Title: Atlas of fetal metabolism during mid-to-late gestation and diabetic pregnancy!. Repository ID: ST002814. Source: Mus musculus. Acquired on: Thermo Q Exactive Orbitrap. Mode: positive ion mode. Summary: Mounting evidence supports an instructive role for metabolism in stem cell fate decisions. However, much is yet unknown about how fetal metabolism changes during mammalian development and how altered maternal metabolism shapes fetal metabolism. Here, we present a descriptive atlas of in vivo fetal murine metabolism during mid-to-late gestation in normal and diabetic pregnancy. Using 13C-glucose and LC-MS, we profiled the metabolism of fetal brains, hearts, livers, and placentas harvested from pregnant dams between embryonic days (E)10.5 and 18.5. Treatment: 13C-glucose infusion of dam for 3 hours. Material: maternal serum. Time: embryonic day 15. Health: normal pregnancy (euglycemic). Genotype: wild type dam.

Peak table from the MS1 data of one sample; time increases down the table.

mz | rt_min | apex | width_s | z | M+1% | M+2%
215.157 | 11.30 | 6.9e3 | 30 | - | - | -
300.200 | 11.30 | 6.7e3 | 26 | - | - | -
353.025 | 11.30 | 6.3e3 | 36 | - | - | -
201.112 | 11.30 | 5.8e3 | 33 | - | - | -
315.098 | 11.35 | 5.3e4 | 26 | - | - | -
393.055 | 11.35 | 2.8e4 | 26 | - | - | -
353.034 | 11.35 | 2.8e4 | 29 | - | - | -
293.060 | 11.35 | 2.3e4 | 20 | - | - | -
318.087 | 11.35 | 1.6e4 | 26 | - | - | -
315.003 | 11.35 | 1.4e4 | 39 | - | - | -
651.132 | 11.35 | 1.3e4 | 19 | - | - | -
315.114 | 11.35 | 1.2e4 | 23 | - | - | -
136.075 | 11.35 | 8.7e3 | 30 | - | - | -
220.182 | 11.35 | 8.5e3 | 63 | - | - | -
173.117 | 11.35 | 7.7e3 | 53 | - | - | -
186.112 | 11.35 | 7.1e3 | 27 | - | - | -
274.273 | 11.35 | 7.0e3 | 57 | - | - | -
342.169 | 11.35 | 6.9e3 | 52 | - | - | -
262.143 | 11.35 | 6.4e3 | 33 | - | - | -
191.110 | 11.35 | 5.7e3 | 27 | - | - | -
337.060 | 11.40 | 1.7e5 | 29 | 1 | 13 | -
292.962 | 11.40 | 9.2e4 | 36 | - | - | -
315.135 | 11.40 | 5.1e4 | 55 | - | - | -
250.037 | 11.40 | 4.1e4 | 23 | - | - | -
293.166 | 11.40 | 3.3e4 | 10 | - | - | -
435.038 | 11.40 | 2.8e4 | 33 | - | - | -
160.133 | 11.40 | 9.1e3 | 63 | - | - | -
421.320 | 11.40 | 7.7e3 | 56 | - | - | -
251.069 | 11.40 | 6.9e3 | 46 | - | - | -
218.138 | 11.40 | 6.5e3 | 30 | - | - | -
257.168 | 11.40 | 6.2e3 | 20 | - | - | -
359.042 | 11.46 | 3.3e4 | 26 | - | - | -
457.020 | 11.46 | 8.4e3 | 23 | - | - | -
101.071 | 11.46 | 7.0e3 | 20 | - | - | -
198.112 | 11.46 | 6.0e3 | 43 | - | - | -
252.971 | 11.52 | 1.2e4 | 93 | - | - | -
313.982 | 11.52 | 9.6e3 | 23 | - | - | -
330.072 | 11.52 | 7.4e3 | 17 | - | - | -
212.108 | 11.52 | 6.8e3 | 23 | - | - | -
167.106 | 11.52 | 6.3e3 | 50 | - | - | -
236.997 | 11.57 | 7.5e4 | 30 | 1 | 24 | -
164.930 | 11.57 | 3.0e4 | 20 | - | - | -
142.938 | 11.57 | 2.9e4 | 20 | - | - | -
220.925 | 11.57 | 2.1e4 | 20 | - | - | -
238.091 | 11.57 | 1.8e4 | 17 | - | - | -
198.943 | 11.57 | 1.7e4 | 20 | - | - | -
258.979 | 11.57 | 1.3e4 | 20 | - | - | -
164.920 | 11.57 | 1.1e4 | 17 | - | - | -
240.924 | 11.57 | 1.0e4 | 14 | - | - | -
297.960 | 11.57 | 9.5e3 | 14 | - | - | -
197.016 | 11.57 | 8.1e3 | 40 | - | - | -
334.974 | 11.57 | 7.8e3 | 17 | - | - | -
375.937 | 11.57 | 7.3e3 | 14 | - | - | -
334.964 | 11.57 | 5.8e3 | 17 | - | - | -
142.948 | 11.63 | 9.2e4 | 20 | - | - | -
284.196 | 11.63 | 5.2e4 | 31 | 1 | 16 | -
128.953 | 11.63 | 3.3e4 | 24 | - | - | -
144.927 | 11.63 | 2.0e4 | 20 | - | - | -
158.922 | 11.63 | 1.3e4 | 20 | - | - | -
428.274 | 11.63 | 1.2e4 | 48 | - | - | -
256.058 | 11.63 | 1.1e4 | 20 | - | - | -
261.120 | 11.63 | 1.0e4 | 24 | - | - | -
391.959 | 11.63 | 9.6e3 | 20 | - | - | -
396.915 | 11.63 | 8.8e3 | 17 | - | - | -
400.886 | 11.63 | 8.6e3 | 14 | - | - | -
302.916 | 11.63 | 8.0e3 | 14 | - | - | -
380.893 | 11.63 | 7.9e3 | 14 | - | - | -
322.909 | 11.63 | 7.5e3 | 14 | - | - | -
325.159 | 11.69 | 2.0e4 | 24 | - | - | -
257.152 | 11.80 | 1.3e5 | 58 | 1 | 8 | -
84.081 | 11.80 | 1.2e5 | 11 | - | - | -
372.215 | 11.80 | 2.6e4 | 24 | - | - | -
311.034 | 11.80 | 1.3e4 | 31 | - | - | -
147.063 | 11.86 | 2.4e5 | 24 | 1 | 18 | -
147.104 | 11.86 | 1.2e5 | 27 | - | - | -
147.089 | 11.86 | 1.2e5 | 20 | - | - | -
246.180 | 11.86 | 9.8e4 | 24 | 1 | 16 | -
361.120 | 11.86 | 8.7e4 | 38 | 1 | 29 | 17
267.071 | 11.86 | 6.6e4 | 35 | - | - | -
147.140 | 11.86 | 5.8e4 | 14 | - | - | -
435.158 | 11.86 | 3.8e4 | 24 | - | - | -
204.134 | 11.86 | 2.8e4 | 24 | - | - | -
279.202 | 11.86 | 2.7e4 | 24 | - | - | -
130.125 | 11.86 | 2.5e4 | 27 | - | - | -
439.201 | 11.86 | 2.3e4 | 21 | - | - | -
345.047 | 11.86 | 2.3e4 | 38 | - | - | -
383.102 | 11.86 | 2.3e4 | 41 | - | - | -
555.134 | 11.86 | 2.2e4 | 24 | - | - | -
169.153 | 11.86 | 1.7e4 | 31 | - | - | -
529.207 | 11.86 | 1.4e4 | 14 | - | - | -
452.320 | 11.86 | 1.4e4 | 222 | - | - | -
169.133 | 11.86 | 1.1e4 | 325 | - | - | -
84.081 | 11.92 | 2.1e5 | 14 | - | - | -
337.181 | 11.92 | 1.8e5 | 27 | 1 | 12 | -
185.068 | 11.92 | 1.7e5 | 27 | - | - | -
129.102 | 11.92 | 1.6e5 | 24 | - | - | -
359.163 | 11.92 | 7.9e4 | 31 | - | - | -
289.052 | 11.92 | 4.2e4 | 38 | - | - | -
340.188 | 11.92 | 3.4e4 | 27 | - | - | -
413.177 | 11.92 | 2.6e4 | 17 | - | - | -
